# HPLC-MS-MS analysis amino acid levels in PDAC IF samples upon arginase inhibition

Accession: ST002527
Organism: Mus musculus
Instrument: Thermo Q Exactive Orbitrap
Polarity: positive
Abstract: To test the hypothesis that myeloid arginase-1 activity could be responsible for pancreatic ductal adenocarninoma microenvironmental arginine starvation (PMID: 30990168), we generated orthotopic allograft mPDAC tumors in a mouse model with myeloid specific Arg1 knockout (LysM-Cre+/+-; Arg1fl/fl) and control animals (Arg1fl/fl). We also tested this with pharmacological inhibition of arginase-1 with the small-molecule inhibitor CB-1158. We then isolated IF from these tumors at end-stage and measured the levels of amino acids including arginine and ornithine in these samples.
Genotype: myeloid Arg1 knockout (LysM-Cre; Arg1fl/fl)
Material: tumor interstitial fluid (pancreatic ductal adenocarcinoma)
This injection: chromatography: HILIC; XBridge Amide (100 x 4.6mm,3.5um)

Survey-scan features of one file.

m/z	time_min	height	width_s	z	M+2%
120.0807	9.00	1.1e5	30	-	-
399.1871	9.00	9.2e4	9	-	-
160.1864	9.00	9.2e4	12	-	-
181.0909	9.00	8.9e4	10	-	-
323.1443	9.00	8.8e4	9	-	-
360.2279	9.00	8.6e4	10	-	-
278.0630	9.00	8.6e4	12	-	-
63.0483	9.00	8.6e4	10	-	-
274.0132	9.00	8.5e4	20	-	-
150.0758	9.00	8.2e4	10	-	-
192.9984	9.00	6.9e4	16	-	-
189.0866	9.00	5.0e4	9	-	-
138.1137	9.03	3.2e5	10	-	-
356.2145	9.03	3.0e5	10	-	-
87.0552	9.03	2.7e5	13	-	-
187.0694	9.03	2.0e5	14	-	-
336.1884	9.03	1.9e5	12	-	-
118.0680	9.03	1.7e5	9	-	-
75.0569	9.03	1.4e5	20	-	-
134.1108	9.03	1.2e5	12	-	-
225.0833	9.03	1.1e5	12	-	-
104.1101	9.03	1.0e5	17	-	-
167.0921	9.03	9.9e4	10	-	-
345.0338	9.03	8.7e4	10	-	-
214.2525	9.03	7.9e4	38	-	-
393.2851	9.03	6.4e4	29	-	-
185.0211	9.03	6.4e4	19	-	-
140.0707	9.03	4.2e4	10	-	-
146.0600	9.03	3.5e4	12	-	-
163.0894	9.05	6.4e5	12	-	-
74.0785	9.05	6.0e5	19	-	-
177.0879	9.05	5.8e5	12	-	-
239.1725	9.05	5.7e5	12	-	-
121.0873	9.05	5.0e5	10	-	-
324.0584	9.05	4.6e5	13	1	-
222.0547	9.05	3.7e5	29	-	-
157.0738	9.05	3.4e5	15	-	-
383.2133	9.05	3.2e5	9	-	-
195.0027	9.05	2.9e5	16	-	-
111.0916	9.05	2.5e5	23	-	-
190.0473	9.05	2.3e5	16	-	-
177.0998	9.05	2.1e5	10	-	-
205.1194	9.05	2.1e5	12	-	-
345.1995	9.05	1.9e5	10	-	-
202.0979	9.05	1.8e5	12	-	-
241.0569	9.05	1.8e5	17	-	-
222.0046	9.05	1.0e5	17	-	-
260.0928	9.05	9.2e4	9	-	-
146.9801	9.05	9.2e4	81	-	-
291.0817	9.05	8.0e4	11	-	-
183.0608	9.05	6.1e4	10	-	-
101.0596	9.05	5.9e4	9	-	-
185.0918	9.05	5.6e4	10	-	-
82.0521	9.05	5.5e4	7	-	-
153.1024	9.05	4.5e4	10	-	-
229.1179	9.07	5.2e5	20	1	-
191.0659	9.07	2.6e5	10	-	-
276.1185	9.07	1.9e5	12	-	-
112.0504	9.07	1.1e5	17	-	-
231.0261	9.07	1.1e5	12	-	-
262.2009	9.07	9.5e4	13	-	-
141.0656	9.07	7.5e4	19	-	-
234.1557	9.07	7.3e4	12	-	-
228.2320	9.07	6.0e4	16	-	-
109.0535	9.07	6.0e4	10	-	-
308.0637	9.07	5.3e4	9	-	-
138.0549	9.07	5.2e4	23	-	-
65.0192	9.07	4.7e4	12	-	-
413.0704	9.07	4.2e4	9	-	-
73.0760	9.07	3.7e4	9	-	-
156.0732	9.10	4.6e5	12	-	-
160.1176	9.10	2.6e5	10	-	-
342.0688	9.10	1.3e5	15	-	-
281.0283	9.10	9.0e4	22	-	-
111.0552	9.10	6.5e4	41	-	-
185.1645	9.10	5.8e4	28	-	-
174.1315	9.10	5.6e4	32	-	-
115.0631	9.10	5.5e4	17	-	-
223.1407	9.10	4.9e4	7	-	-
60.0639	9.10	3.7e4	25	-	-
404.2056	9.10	3.1e4	10	-	-
489.1138	9.12	6.5e5	12	1	-
120.1034	9.12	5.9e5	10	-	-
212.0428	9.12	3.8e5	12	-	-
218.0720	9.12	3.4e5	14	-	-
204.0864	9.12	1.8e5	15	-	-
220.0723	9.12	1.5e5	13	-	-
246.2059	9.12	1.3e5	23	-	-
210.9765	9.12	1.1e5	19	-	-
342.1385	9.12	8.7e4	9	-	-
146.0188	9.12	8.1e4	20	-	-
441.0906	9.12	6.5e4	9	-	-
149.0708	9.12	6.5e4	29	-	-
248.0527	9.12	5.8e4	9	-	-
235.0923	9.12	5.6e4	6	-	-
186.0758	9.12	5.6e4	16	-	-
350.0147	9.12	5.3e4	10	-	-
123.0916	9.12	4.0e4	10	-	-
331.0443	9.15	6.4e5	12	1	-
203.0436	9.15	3.5e5	18	-	-
349.0538	9.15	2.6e5	18	-	-
325.1123	9.15	1.6e5	13	-	-
372.0707	9.15	1.0e5	10	-	-
105.0657	9.15	4.4e4	25	-	-
141.1021	9.15	3.8e4	6	-	-
129.1385	9.17	3.8e5	9	-	-
194.0325	9.17	3.7e5	16	-	-
215.2228	9.17	3.2e5	10	-	-
188.1755	9.17	2.9e5	10	-	-
391.0653	9.17	2.3e5	12	1	-
89.1072	9.17	2.2e5	17	-	-
182.0314	9.17	1.2e5	32	-	-
112.1120	9.17	8.2e4	12	-	-
94.0525	9.17	5.9e4	38	-	-
147.1620	9.17	3.6e4	6	-	-
455.0108	9.20	2.2e5	10	-	-
232.9583	9.20	1.6e5	22	-	-
362.9982	9.20	1.0e5	13	-	-
211.2730	9.20	1.0e5	7	-	-
170.1284	9.20	9.5e4	28	-	-
233.0783	9.20	9.3e4	17	-	-
165.9875	9.20	8.8e4	19	-	-
249.9987	9.20	5.9e4	9	-	-
144.9274	9.20	4.9e4	7	-	-
137.0653	9.20	4.9e4	10	-	-
321.1302	9.20	4.8e4	19	-	-
106.1111	9.20	4.8e4	12	-	-
284.0524	9.20	4.3e4	9	-	-
257.0312	9.22	6.5e5	10	-	-
96.9276	9.22	5.3e5	6	-	-
200.0681	9.22	3.9e5	7	-	-
368.9999	9.22	2.1e5	9	-	-
245.1146	9.22	1.7e5	32	-	-
463.0817	9.22	1.6e5	9	-	-
75.0570	9.22	1.5e5	18	-	-
481.0344	9.22	1.4e5	9	-	-
302.0631	9.22	1.1e5	18	-	-
158.9124	9.22	9.0e4	10	-	-
252.0144	9.22	7.7e4	12	-	-
169.0372	9.22	7.4e4	7	-	-
188.1391	9.22	7.1e4	10	-	-
457.0082	9.22	7.1e4	7	-	-
270.9143	9.22	6.6e4	9	-	-
429.0212	9.22	6.0e4	6	-	-
167.0891	9.22	4.6e4	20	-	-
114.0315	9.24	4.5e5	9	-	-
419.0344	9.24	2.8e5	10	-	-
152.0220	9.24	1.8e5	26	-	-
156.0418	9.24	1.5e5	10	-	-
196.8683	9.24	1.4e5	9	-	-
184.0732	9.24	1.4e5	7	-	-
340.0185	9.24	1.3e5	12	-	-
139.0155	9.24	1.1e5	7	-	-
266.1516	9.24	1.0e5	10	-	-
387.0095	9.24	9.5e4	16	-	-
281.0894	9.24	7.5e4	6	-	-
284.1617	9.24	7.4e4	10	-	-
406.9558	9.24	7.3e4	6	-	-
377.9745	9.24	7.3e4	13	-	-
375.0978	9.24	6.4e4	15	-	-
170.0325	9.24	5.1e4	10	-	-
242.9978	9.24	4.2e4	13	-	-
181.9614	9.27	5.0e5	13	-	-
394.0421	9.27	3.9e5	7	-	-
237.9786	9.27	3.5e5	20	-	-
231.9882	9.27	3.1e5	16	-	-
240.9992	9.27	2.9e5	16	-	-
335.0730	9.27	2.7e5	12	-	-
214.8403	9.27	2.6e5	9	-	-
246.9169	9.27	2.4e5	13	-	-
196.9522	9.27	2.2e5	19	-	-
400.9541	9.27	1.9e5	13	-	-
208.9721	9.27	1.9e5	16	-	-
176.8832	9.27	1.9e5	15	-	-
222.9880	9.27	1.7e5	16	-	-
185.9684	9.27	1.6e5	13	-	-
250.9304	9.27	1.5e5	16	-	-
268.8084	9.27	1.3e5	6	-	-
355.0084	9.27	1.1e5	9	-	-
284.8725	9.27	1.1e5	15	-	-
296.9267	9.27	1.1e5	16	-	-
266.1231	9.27	1.0e5	15	-	-
298.9923	9.27	9.0e4	7	-	-
312.8167	9.27	8.2e4	10	-	-
259.0293	9.27	7.9e4	12	-	-
396.0403	9.27	7.5e4	6	-	-
291.9747	9.27	6.9e4	15	-	-
183.9595	9.27	6.1e4	10	-	-
402.0969	9.27	5.2e4	12	-	-
245.0419	9.27	5.0e4	10	-	-
308.9354	9.27	4.6e4	10	-	-
424.9647	9.27	4.1e4	6	-	-
138.9192	9.29	5.5e5	17	-	-
294.9288	9.29	5.1e5	17	-	-
286.8882	9.29	4.9e5	15	-	-
277.1029	9.29	3.6e5	12	-	-
156.0719	9.29	3.4e5	33	-	-
306.9376	9.29	3.0e5	15	-	-
210.9403	9.29	2.6e5	16	-	-
310.8187	9.29	2.6e5	9	-	-
408.7951	9.29	1.7e5	7	-	-
209.9563	9.29	1.6e5	16	-	-
138.9316	9.29	1.4e5	19	-	-
344.8933	9.29	1.4e5	13	-	-
373.0285	9.29	1.4e5	10	-	-
266.8387	9.29	1.4e5	13	-	-
288.8862	9.29	1.2e5	14	-	-
279.9384	9.29	1.0e5	10	-	-
168.8621	9.29	8.1e4	14	-	-
338.9760	9.29	7.2e4	14	-	-
350.7819	9.29	7.2e4	9	-	-
320.9534	9.29	6.7e4	10	-	-
223.9718	9.29	6.5e4	15	-	-
365.1563	9.29	6.4e4	16	-	-
423.9816	9.29	6.4e4	13	-	-
286.9562	9.29	6.3e4	12	-	-
195.9771	9.29	5.3e4	9	-	-
151.0614	9.29	4.7e4	16	-	-
453.2084	9.29	3.7e4	15	-	-
410.9848	9.32	1.9e5	10	-	-
374.8084	9.32	1.3e5	12	-	-
248.8960	9.32	1.3e5	14	-	-
309.1288	9.32	1.1e5	13	-	-
353.0139	9.32	1.0e5	9	-	-
136.1958	9.32	1.0e5	19	-	-
268.8367	9.32	9.4e4	12	-	-
276.8501	9.32	8.9e4	13	-	-
330.8181	9.32	8.7e4	13	-	-
310.8282	9.32	7.0e4	13	-	-
447.0666	9.32	6.3e4	7	-	-
153.9491	9.32	5.6e4	13	-	-
129.0543	9.32	5.0e4	10	-	-
136.9444	9.34	6.2e5	12	-	-
151.9509	9.34	5.1e5	16	-	-
234.9285	9.34	4.4e5	12	-	-
315.0584	9.34	1.9e5	10	-	-
136.9502	9.34	1.8e5	17	-	-
490.8827	9.34	1.1e5	15	-	-
212.8516	9.34	1.1e5	20	-	-
329.9650	9.34	8.5e4	12	-	-
482.8416	9.34	7.3e4	9	-	-
167.9648	9.34	6.8e4	13	-	-
390.9696	9.34	6.4e4	6	-	-
342.0343	9.34	6.0e4	7	-	-
121.0163	9.34	6.0e4	19	-	-
276.8678	9.34	5.6e4	12	-	-
178.9503	9.34	4.4e4	15	-	-
127.0324	9.34	4.3e4	13	-	-
233.9867	9.34	4.3e4	10	-	-
470.8055	9.37	4.2e5	10	-	-
165.9665	9.37	4.2e5	19	-	-
210.8725	9.37	3.9e5	13	-	-
392.9057	9.37	3.4e5	14	-	-
274.8519	9.37	3.3e5	13	-	-
116.8908	9.37	2.1e5	17	-	-
434.8478	9.37	1.8e5	10	-	-
193.9977	9.37	1.8e5	16	-	-
384.8648	9.37	1.5e5	12	-	-
418.8528	9.37	1.4e5	10	-	-
266.9255	9.37	1.1e5	13	-	-
205.9614	9.37	1.1e5	14	-	-
348.7841	9.37	1.1e5	12	-	-
140.9172	9.37	1.0e5	17	-	-
362.0144	9.37	9.8e4	28	-	-
294.8795	9.37	7.7e4	12	-	-
198.9592	9.37	7.4e4	20	-	-
347.0841	9.37	7.3e4	13	-	-
410.8210	9.37	6.7e4	10	-	-
127.1058	9.37	6.7e4	23	-	-
247.9119	9.37	6.4e4	13	-	-
250.8079	9.37	5.2e4	10	-	-
310.8468	9.39	5.9e5	13	-	-
416.8553	9.39	2.9e5	9	-	-
77.9262	9.39	2.3e5	12	-	-
486.8367	9.39	1.8e5	10	-	-
312.8445	9.39	1.7e5	12	-	-
472.8033	9.39	1.6e5	12	-	-
98.0002	9.39	1.5e5	27	-	-
364.9017	9.39	1.2e5	10	-	-
249.9279	9.39	9.6e4	13	-	-
460.8807	9.39	9.5e4	12	-	-
184.8856	9.39	8.9e4	12	-	-
347.9043	9.39	7.7e4	10	-	-
263.9434	9.39	7.6e4	13	-	-
136.1977	9.39	7.2e4	10	-	-
282.9797	9.39	7.1e4	13	-	-
109.0759	9.39	6.8e4	51	-	-
386.8632	9.39	6.6e4	10	-	-
278.9430	9.39	6.6e4	10	-	-
84.0574	9.39	4.9e4	28	-	-
196.9610	9.41	5.5e5	16	-	-
264.9274	9.41	5.1e5	13	-	-
432.8501	9.41	4.3e5	12	-	-
362.9041	9.41	3.4e5	13	-	-
406.8259	9.41	3.3e5	12	-	-
192.9062	9.41	2.7e5	12	-	-
408.8234	9.41	2.6e5	12	-	-
212.8699	9.41	2.6e5	12	-	-
222.8994	9.41	2.2e5	13	-	-
180.8713	9.41	2.2e5	15	-	-
236.9024	9.41	1.6e5	10	-	-
388.8599	9.41	1.6e5	12	-	-
317.0028	9.41	1.4e5	10	-	-
83.2221	9.41	1.2e5	12	-	-
280.8651	9.41	1.1e5	13	-	-
394.9032	9.41	1.1e5	14	-	-
274.0004	9.41	8.8e4	13	-	-
236.0445	9.41	8.1e4	16	-	-
399.9701	9.41	6.3e4	16	-	-
169.9734	9.41	6.2e4	7	-	-
244.9014	9.41	5.7e4	10	-	-
346.8730	9.41	5.4e4	9	-	-
138.9564	9.41	5.0e4	7	-	-
454.8315	9.44	2.9e5	9	-	-
138.9325	9.44	2.4e5	16	-	-
208.0134	9.44	2.0e5	17	-	-
182.8880	9.44	2.0e5	17	-	-
124.9227	9.44	1.8e5	16	-	-
180.9662	9.44	1.7e5	17	-	-
140.9423	9.44	1.4e5	15	-	-
191.9820	9.44	1.3e5	20	-	-
456.8294	9.44	1.3e5	9	-	-
376.8247	9.44	1.0e5	10	-	-
258.8780	9.44	9.1e4	6	-	-
237.8914	9.44	7.3e4	10	-	-
164.9348	9.44	6.9e4	15	-	-
282.8626	9.44	6.4e4	9	-	-
194.9045	9.44	6.4e4	9	-	-
136.9226	9.46	4.1e5	13	-	-
136.9587	9.46	3.7e5	13	-	-
136.9488	9.46	2.8e5	16	-	-
136.9569	9.46	1.9e5	12	-	-
416.8762	9.46	1.7e5	7	-	-
470.8631	9.46	1.4e5	7	-	-
218.9275	9.46	1.3e5	6	-	-
372.8861	9.46	1.1e5	9	-	-
488.8302	9.46	9.4e4	14	-	-
80.9867	9.46	8.4e4	22	-	-
490.8267	9.46	7.1e4	7	-	-
314.8438	9.46	6.8e4	9	-	-
318.8988	9.49	5.2e5	9	-	-
80.9930	9.49	3.6e5	25	-	-
418.8926	9.49	3.4e5	10	-	-
358.8528	9.49	3.4e5	9	-	-
346.9300	9.49	2.3e5	10	-	-
400.8812	9.49	2.2e5	9	-	-
390.8520	9.49	1.9e5	9	-	-
482.8847	9.49	1.7e5	6	-	-
454.8886	9.49	1.2e5	6	-	-
474.8528	9.49	9.8e4	9	-	-
174.8957	9.49	9.0e4	9	-	-
79.2287	9.49	8.9e4	7	-	-
440.8562	9.49	8.2e4	6	-	-
162.9961	9.49	7.1e4	14	-	-
250.8649	9.49	6.1e4	6	-	-
320.9155	9.51	5.7e5	10	-	-
222.9392	9.51	4.2e5	11	-	-
438.8577	9.51	4.0e5	9	-	-
342.8785	9.51	3.1e5	7	-	-
294.8727	9.51	3.1e5	10	-	-
374.8778	9.51	2.6e5	9	-	-
248.9536	9.51	2.4e5	11	-	-
376.9315	9.51	2.1e5	10	-	-
301.0291	9.51	1.7e5	9	-	-
270.9146	9.51	1.6e5	9	-	-
472.8555	9.51	1.6e5	9	-	-
194.8986	9.51	1.5e5	11	-	-
304.9020	9.51	1.4e5	10	-	-
376.8758	9.51	1.4e5	7	-	-
139.9146	9.51	1.3e5	22	-	-
320.8970	9.51	9.9e4	10	-	-
120.9814	9.51	9.2e4	17	-	-
121.9156	9.51	8.1e4	14	-	-
402.8791	9.51	7.7e4	6	-	-
422.8838	9.54	5.9e5	9	-	-
84.9112	9.54	5.9e5	28	-	-
204.9274	9.54	4.5e5	11	-	-
122.9454	9.54	3.6e5	16	-	-
330.9562	9.54	2.8e5	11	-	-
384.9070	9.54	2.6e5	9	-	-
304.9416	9.54	2.5e5	13	-	-
402.9180	9.54	2.3e5	7	-	-
278.9552	9.54	2.2e5	13	-	-
98.9187	9.54	2.1e5	16	-	-
456.8808	9.54	1.8e5	9	-	-
466.9104	9.54	1.5e5	7	-	-
424.8818	9.54	1.5e5	6	-	-
135.9771	9.54	1.3e5	13	-	-
484.9226	9.54	1.2e5	7	-	-
438.9145	9.54	1.1e5	10	-	-
264.8911	9.54	8.6e4	10	-	-
182.9855	9.54	7.3e4	16	-	-
164.9924	9.54	6.7e4	11	-	-
276.9012	9.56	5.2e5	11	-	-
368.9332	9.56	4.3e5	10	-	-
202.9788	9.56	4.3e5	13	-	-
302.9261	9.56	4.1e5	11	-	-
278.8990	9.56	2.9e5	10	-	-
358.9041	9.56	2.8e5	11	-	-
149.9927	9.56	2.5e5	14	-	-
